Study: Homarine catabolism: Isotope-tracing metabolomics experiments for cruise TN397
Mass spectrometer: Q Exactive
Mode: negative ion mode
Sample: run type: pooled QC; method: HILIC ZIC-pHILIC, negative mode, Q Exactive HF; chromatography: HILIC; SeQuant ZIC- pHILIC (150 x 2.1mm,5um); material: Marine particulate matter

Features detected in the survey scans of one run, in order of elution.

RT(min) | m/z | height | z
24.74 | 159.0303 | 7.6e4 | -
24.74 | 174.0302 | 5.2e4 | -
24.75 | 87.0076 | 4.4e5 | -
24.75 | 151.0505 | 2.1e5 | -
24.75 | 103.0138 | 8.4e4 | -
24.75 | 124.0030 | 6.3e4 | -
24.75 | 131.0452 | 6.0e4 | -
24.75 | 235.0834 | 4.2e4 | -
24.77 | 91.0210 | 1.9e5 | -
24.77 | 90.0185 | 7.4e4 | -
24.77 | 220.0837 | 7.1e4 | -
24.77 | 109.0226 | 5.5e4 | -
24.77 | 178.0252 | 4.2e4 | -
24.78 | 94.9919 | 2.9e5 | -
24.78 | 157.0246 | 5.0e4 | -
24.78 | 226.8594 | 4.4e4 | -
24.80 | 120.0193 | 3.1e5 | -
24.80 | 87.0188 | 2.8e5 | -
24.80 | 100.0393 | 2.5e5 | -
24.80 | 115.0138 | 2.2e5 | -
24.80 | 84.0272 | 2.2e5 | -
24.80 | 182.0565 | 1.8e5 | -
24.80 | 85.0395 | 1.8e5 | -
24.80 | 139.0140 | 1.3e5 | -
24.80 | 177.0412 | 1.2e5 | -
24.80 | 87.0269 | 7.2e4 | -
24.80 | 127.0390 | 5.3e4 | -
24.80 | 191.0933 | 4.8e4 | -
24.81 | 84.0079 | 4.2e5 | -
24.81 | 139.0504 | 3.7e5 | -
24.81 | 118.0400 | 3.2e5 | -
24.81 | 108.0444 | 7.7e4 | -
24.81 | 119.0604 | 5.9e4 | -
24.83 | 94.0287 | 4.0e5 | -
24.83 | 115.0390 | 2.9e5 | -
24.83 | 100.9845 | 1.4e5 | -
24.83 | 61.0361 | 9.9e4 | -
24.83 | 176.0571 | 7.1e4 | -
24.83 | 104.0342 | 6.0e4 | -
24.83 | 115.0027 | 5.5e4 | -
24.83 | 115.0291 | 4.9e4 | -
24.83 | 147.0192 | 4.5e4 | -
24.85 | 72.0079 | 4.2e5 | -
24.85 | 100.0029 | 4.1e5 | -
24.85 | 123.0554 | 3.9e5 | -
24.85 | 90.0086 | 3.5e5 | -
24.85 | 149.0460 | 3.0e5 | -
24.85 | 161.0461 | 2.9e5 | -
24.85 | 112.0393 | 2.7e5 | -
24.85 | 97.0032 | 2.3e5 | -
24.85 | 135.0190 | 2.2e5 | -
24.85 | 168.0408 | 1.9e5 | -
24.85 | 89.0133 | 1.8e5 | -
24.85 | 149.0348 | 1.6e5 | -
24.85 | 147.0667 | 1.6e5 | -
24.85 | 127.0139 | 1.6e5 | -
24.85 | 115.0502 | 1.4e5 | -
24.85 | 92.0130 | 8.3e4 | -
24.85 | 141.0660 | 8.2e4 | -
24.85 | 221.0679 | 7.1e4 | -
24.85 | 80.0130 | 6.3e4 | -
24.85 | 128.0091 | 6.0e4 | -
24.85 | 146.0544 | 5.8e4 | -
24.85 | 230.0683 | 5.8e4 | -
24.85 | 61.0430 | 5.7e4 | -
24.85 | 206.0680 | 5.5e4 | -
24.85 | 112.0267 | 5.3e4 | -
24.85 | 198.0515 | 4.8e4 | -
24.85 | 228.0700 | 4.8e4 | -
24.86 | 150.0664 | 4.1e5 | -
24.86 | 120.0557 | 3.6e5 | -
24.86 | 101.0345 | 3.1e5 | -
24.86 | 98.0348 | 2.9e5 | -
24.86 | 146.0351 | 2.6e5 | -
24.86 | 155.0454 | 2.1e5 | -
24.86 | 154.0613 | 2.0e5 | -
24.86 | 137.0459 | 1.8e5 | -
24.86 | 176.0459 | 1.6e5 | -
24.86 | 126.0186 | 1.5e5 | -
24.86 | 117.0181 | 1.3e5 | -
24.86 | 79.0290 | 1.3e5 | -
24.86 | 88.0392 | 1.0e5 | -
24.86 | 61.0040 | 9.5e4 | -
24.86 | 124.0393 | 8.8e4 | -
24.86 | 154.0250 | 7.8e4 | -
24.86 | 139.0616 | 4.6e4 | -
24.88 | 93.0334 | 3.6e5 | -
24.88 | 133.0510 | 2.3e5 | -
24.88 | 135.0302 | 2.0e5 | -
24.88 | 123.0302 | 1.1e5 | -
24.88 | 96.0273 | 7.3e4 | -
24.88 | 147.0556 | 6.9e4 | -
24.88 | 84.0207 | 5.2e4 | -
24.89 | 127.0503 | 3.9e5 | -
24.89 | 85.0396 | 1.8e5 | -
24.89 | 165.0298 | 7.6e4 | -
24.89 | 93.0002 | 7.1e4 | -
24.89 | 109.0145 | 6.7e4 | -
24.91 | 184.0068 | 2.9e5 | -
24.92 | 102.9876 | 8.4e4 | -
24.92 | 93.0195 | 6.2e4 | -
24.92 | 169.0248 | 4.1e4 | -
24.92 | 117.0547 | 4.0e4 | -
24.94 | 123.0190 | 4.5e5 | -
24.94 | 94.9919 | 2.9e5 | -
24.94 | 93.0276 | 9.4e4 | -
24.94 | 96.0317 | 8.7e4 | -
24.94 | 214.0811 | 5.9e4 | -
24.94 | 171.0404 | 5.8e4 | -
24.94 | 68.0242 | 5.6e4 | -
24.95 | 88.0029 | 3.1e5 | -
24.95 | 101.0233 | 3.1e5 | -
24.95 | 102.0185 | 2.6e5 | -
24.95 | 100.0393 | 2.3e5 | -
24.95 | 112.9982 | 2.2e5 | -
24.95 | 165.0409 | 1.2e5 | -
24.95 | 144.0293 | 7.8e4 | -
